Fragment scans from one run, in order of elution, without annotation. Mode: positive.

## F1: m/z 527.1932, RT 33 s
|peak_mz|RA|
|---|---|
|176.049|11|
|181.096|11|
|186.942|9|
|203.076|24|
|241.067|10|
|267.076|100|
|268.082|15|
|282.117|9|
|283.053|10|
|303.007|11|
|308.098|9|
|322.105|10|
|331.032|11|
|333.009|9|
|360.096|10|
|392.113|10|
|476.016|9|
|491.982|11|

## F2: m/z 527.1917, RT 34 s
|peak_mz|RA|
|---|---|
|139.884|14|
|176.054|12|
|203.075|23|
|222.044|13|
|228.984|12|
|233.133|11|
|238.883|12|
|243.998|10|
|247.094|12|
|267.074|100|
|268.084|17|
|269.074|11|
|281.086|11|
|300.876|11|
|331.948|10|
|353.039|11|
|372.061|17|
|438.049|12|

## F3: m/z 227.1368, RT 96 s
|peak_mz|RA|
|---|---|
|113.965|10|
|125.072|62|
|126.004|10|
|137.112|11|
|141.105|16|
|141.984|10|
|145.932|9|
|154.094|10|
|162.115|13|
|170.074|11|
|181.096|100|
|182.100|32|
|183.100|12|
|192.930|10|
|197.130|11|
|211.104|16|
|225.106|14|
|227.138|35|

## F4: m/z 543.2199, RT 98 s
|peak_mz|RA|
|---|---|
|151.040|15|
|176.067|13|
|219.789|11|
|229.102|10|
|260.123|11|
|261.123|11|
|279.090|14|
|283.105|100|
|284.107|10|
|285.086|10|
|305.038|15|
|311.085|11|
|315.041|11|
|333.049|12|
|363.108|11|
|411.093|12|
|453.075|11|
|457.197|10|

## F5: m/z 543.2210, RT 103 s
|peak_mz|RA|
|---|---|
|158.899|7|
|169.046|8|
|225.121|8|
|247.104|9|
|261.118|9|
|280.132|10|
|281.100|8|
|283.105|100|
|284.108|24|
|287.013|7|
|301.107|8|
|317.077|9|
|318.076|6|
|322.041|7|
|333.046|7|
|337.066|9|
|371.789|7|
|504.213|7|

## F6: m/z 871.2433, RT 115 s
|peak_mz|RA|
|---|---|
|175.885|6|
|260.957|6|
|283.103|8|
|316.037|7|
|333.052|10|
|334.057|9|
|351.019|100|
|352.021|36|
|353.017|26|
|354.016|6|
|395.051|6|
|413.034|8|
|458.358|6|
|609.126|8|
|610.146|8|
|611.131|18|
|612.136|11|
|644.005|17|

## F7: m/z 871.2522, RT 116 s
|peak_mz|RA|
|---|---|
|315.041|8|
|317.070|11|
|333.056|33|
|349.022|13|
|351.019|100|
|352.022|57|
|353.014|37|
|354.016|14|
|386.985|9|
|610.136|9|
|611.134|37|
|612.138|22|
|613.127|13|
|643.961|9|
|644.018|16|
|644.998|9|
|646.006|10|
|725.422|9|

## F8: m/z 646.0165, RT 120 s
|peak_mz|RA|
|---|---|
|190.950|5|
|224.888|6|
|325.077|4|
|348.104|4|
|383.758|5|
|385.051|4|
|413.284|4|
|431.290|4|
|487.473|4|
|498.924|4|
|512.414|5|
|521.390|5|
|557.127|5|
|569.507|4|
|574.070|4|
|644.009|100|
|644.105|4|
|646.018|10|

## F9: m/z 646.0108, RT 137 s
|peak_mz|RA|
|---|---|
|226.890|5|
|261.060|4|
|268.138|7|
|283.079|6|
|301.045|5|
|334.975|7|
|381.052|5|
|400.964|8|
|401.027|4|
|415.130|8|
|435.088|6|
|439.653|5|
|469.055|7|
|504.008|5|
|562.702|6|
|644.009|100|
|644.188|4|
|646.009|12|

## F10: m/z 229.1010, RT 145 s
|peak_mz|RA|
|---|---|
|79.940|4|
|99.033|6|
|125.071|21|
|126.073|4|
|153.100|15|
|157.988|4|
|159.044|5|
|178.022|4|
|180.839|4|
|181.097|100|
|182.102|17|
|182.138|4|
|183.101|5|
|194.959|5|
|196.052|5|
|199.153|4|
|217.916|4|
|229.103|6|

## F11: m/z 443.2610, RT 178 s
|peak_mz|RA|
|---|---|
|131.009|5|
|137.135|6|
|139.086|5|
|190.926|6|
|211.147|7|
|215.106|6|
|227.102|6|
|231.013|7|
|231.075|28|
|233.081|6|
|233.126|100|
|234.129|11|
|251.136|16|
|252.144|7|
|281.076|6|
|292.053|6|
|350.939|6|
|361.040|7|

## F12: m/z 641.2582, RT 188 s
|peak_mz|RA|
|---|---|
|169.007|41|
|206.043|54|
|210.046|51|
|211.142|55|
|235.162|56|
|239.049|62|
|244.026|42|
|246.127|41|
|292.984|63|
|301.088|100|
|325.059|42|
|387.126|44|
|393.831|58|
|403.126|43|
|447.061|42|
|512.163|56|
|618.329|58|
|639.208|50|

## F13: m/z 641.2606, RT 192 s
|peak_mz|RA|
|---|---|
|181.112|45|
|195.215|47|
|222.009|60|
|267.107|38|
|271.135|48|
|283.073|100|
|296.106|40|
|299.093|40|
|342.011|40|
|385.116|43|
|389.904|40|
|429.150|41|
|431.131|62|
|432.128|54|
|433.150|50|
|434.139|44|
|445.906|55|
|484.935|46|

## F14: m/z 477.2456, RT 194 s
|peak_mz|RA|
|---|---|
|107.084|16|
|111.147|13|
|192.977|11|
|208.045|13|
|211.139|11|
|223.049|11|
|235.095|11|
|264.047|12|
|266.017|16|
|267.020|11|
|267.109|100|
|268.112|20|
|270.114|11|
|287.050|11|
|301.076|13|
|305.132|13|
|335.026|15|
|347.696|12|

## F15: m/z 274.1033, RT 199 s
|peak_mz|RA|
|---|---|
|120.060|7|
|126.096|8|
|133.845|7|
|138.130|9|
|163.035|7|
|176.070|7|
|200.109|9|
|211.143|7|
|212.142|7|
|215.123|7|
|229.267|9|
|233.126|100|
|234.127|20|
|250.125|8|
|251.138|12|
|252.139|11|
|255.086|7|
|274.100|7|

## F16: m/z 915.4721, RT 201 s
|peak_mz|RA|
|---|---|
|233.130|19|
|303.074|25|
|307.118|16|
|318.048|16|
|321.091|64|
|322.130|17|
|323.087|26|
|339.095|16|
|459.226|18|
|477.233|29|
|495.250|33|
|513.212|84|
|514.216|29|
|515.210|16|
|619.100|18|
|705.336|100|
|706.336|38|
|707.344|17|

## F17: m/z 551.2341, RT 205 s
|peak_mz|RA|
|---|---|
|115.960|14|
|149.012|12|
|164.941|13|
|241.051|14|
|254.975|12|
|267.111|12|
|301.131|14|
|306.084|12|
|306.112|25|
|307.114|100|
|308.117|41|
|309.041|12|
|357.025|12|
|408.040|12|
|462.927|12|
|475.219|14|
|487.667|12|
|537.135|12|

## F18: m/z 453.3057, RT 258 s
|peak_mz|RA|
|---|---|
|154.160|14|
|155.163|16|
|195.147|17|
|200.075|12|
|211.178|20|
|212.997|13|
|236.184|15|
|245.124|12|
|290.353|14|
|302.077|11|
|308.241|13|
|335.073|13|
|340.222|24|
|416.930|15|
|418.144|12|
|419.104|12|
|435.196|11|
|453.306|100|

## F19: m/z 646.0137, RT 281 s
|peak_mz|RA|
|---|---|
|130.997|5|
|229.156|7|
|231.095|7|
|243.111|5|
|327.152|5|
|365.187|7|
|393.101|6|
|417.019|6|
|426.744|6|
|441.956|6|
|477.883|6|
|486.868|7|
|626.203|8|
|643.472|6|
|643.941|6|
|644.011|100|
|644.100|6|
|644.142|10|

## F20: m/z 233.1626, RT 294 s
|peak_mz|RA|
|---|---|
|100.130|7|
|103.055|9|
|112.115|8|
|115.970|8|
|117.069|7|
|120.080|100|
|145.100|7|
|148.072|9|
|149.060|8|
|156.097|9|
|158.090|7|
|163.988|7|
|166.085|80|
|186.151|18|
|190.119|9|
|191.971|8|
|213.050|8|
|217.125|9|

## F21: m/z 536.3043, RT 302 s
|peak_mz|RA|
|---|---|
|47.904|10|
|129.071|10|
|158.095|9|
|183.148|10|
|194.117|11|
|222.877|11|
|225.044|11|
|228.068|9|
|229.153|30|
|236.970|10|
|263.123|10|
|298.134|9|
|301.925|10|
|326.208|100|
|327.216|21|
|340.102|9|
|343.948|10|
|519.984|14|

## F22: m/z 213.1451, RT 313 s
|peak_mz|RA|
|---|---|
|98.061|15|
|110.990|13|
|132.103|13|
|150.079|17|
|153.124|15|
|159.837|17|
|164.136|11|
|165.105|13|
|171.805|13|
|173.045|12|
|183.149|17|
|188.978|18|
|190.050|11|
|196.141|15|
|204.031|11|
|211.141|52|
|211.169|16|
|213.145|100|

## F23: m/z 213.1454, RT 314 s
|peak_mz|RA|
|---|---|
|45.039|7|
|109.852|3|
|111.036|5|
|115.073|6|
|131.927|5|
|135.078|4|
|137.096|6|
|141.072|4|
|154.075|5|
|167.057|5|
|183.151|7|
|187.120|7|
|195.073|5|
|198.033|5|
|207.936|5|
|211.143|12|
|211.179|7|
|213.145|100|

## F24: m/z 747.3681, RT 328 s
|peak_mz|RA|
|---|---|
|193.138|11|
|233.128|100|
|234.132|18|
|261.122|26|
|283.100|12|
|341.184|13|
|376.056|13|
|376.186|56|
|377.178|12|
|469.242|23|
|489.283|12|
|540.014|13|
|581.233|10|
|604.312|16|
|605.310|12|
|632.306|46|
|633.300|17|
|747.372|16|

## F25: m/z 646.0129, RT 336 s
|peak_mz|RA|
|---|---|
|188.940|7|
|221.136|9|
|226.932|8|
|229.148|7|
|245.180|7|
|289.149|11|
|301.138|8|
|320.178|7|
|323.166|9|
|326.189|10|
|413.018|7|
|451.127|10|
|454.227|7|
|480.803|8|
|552.488|9|
|642.198|7|
|644.009|100|
|644.120|8|

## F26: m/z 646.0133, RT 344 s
|peak_mz|RA|
|---|---|
|115.035|6|
|191.063|9|
|192.111|6|
|201.119|7|
|215.147|6|
|244.099|8|
|409.238|6|
|492.970|8|
|502.839|6|
|505.258|7|
|517.223|7|
|558.161|7|
|586.304|6|
|588.067|10|
|623.972|11|
|636.167|8|
|644.011|100|
|644.294|7|

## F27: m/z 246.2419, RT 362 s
|peak_mz|RA|
|---|---|
|105.000|9|
|107.084|10|
|121.104|10|
|124.085|19|
|130.963|11|
|135.058|11|
|158.095|12|
|178.065|12|
|180.170|15|
|181.155|10|
|188.901|11|
|208.169|17|
|226.180|17|
|227.003|10|
|228.101|11|
|228.237|19|
|229.087|10|
|246.242|100|

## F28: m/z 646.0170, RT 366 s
|peak_mz|RA|
|---|---|
|235.119|7|
|286.111|7|
|299.110|6|
|306.053|6|
|360.183|6|
|366.910|6|
|431.179|7|
|431.968|6|
|435.412|6|
|473.269|6|
|492.229|7|
|512.987|6|
|518.135|6|
|584.948|6|
|589.172|6|
|591.190|6|
|621.750|6|
|644.009|100|

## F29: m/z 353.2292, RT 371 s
|peak_mz|RA|
|---|---|
|117.071|6|
|133.103|8|
|154.925|6|
|159.002|7|
|164.980|6|
|179.071|7|
|184.072|7|
|226.971|6|
|240.080|8|
|248.061|11|
|261.025|7|
|270.716|8|
|284.111|6|
|333.177|6|
|351.003|6|
|351.145|7|
|351.217|6|
|353.229|100|

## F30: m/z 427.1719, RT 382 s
|peak_mz|RA|
|---|---|
|142.008|12|
|150.125|11|
|201.077|12|
|209.113|11|
|232.066|11|
|252.122|15|
|262.134|11|
|264.114|12|
|267.130|12|
|281.020|13|
|286.895|12|
|295.101|15|
|304.993|12|
|335.015|11|
|351.174|12|
|359.285|11|
|399.246|15|
|427.169|100|

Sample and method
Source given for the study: mixed oral bacterial isolates
Mass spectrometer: maXis
Run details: medium: SHI medium with sucrose; material: biofilm extract
Dataset: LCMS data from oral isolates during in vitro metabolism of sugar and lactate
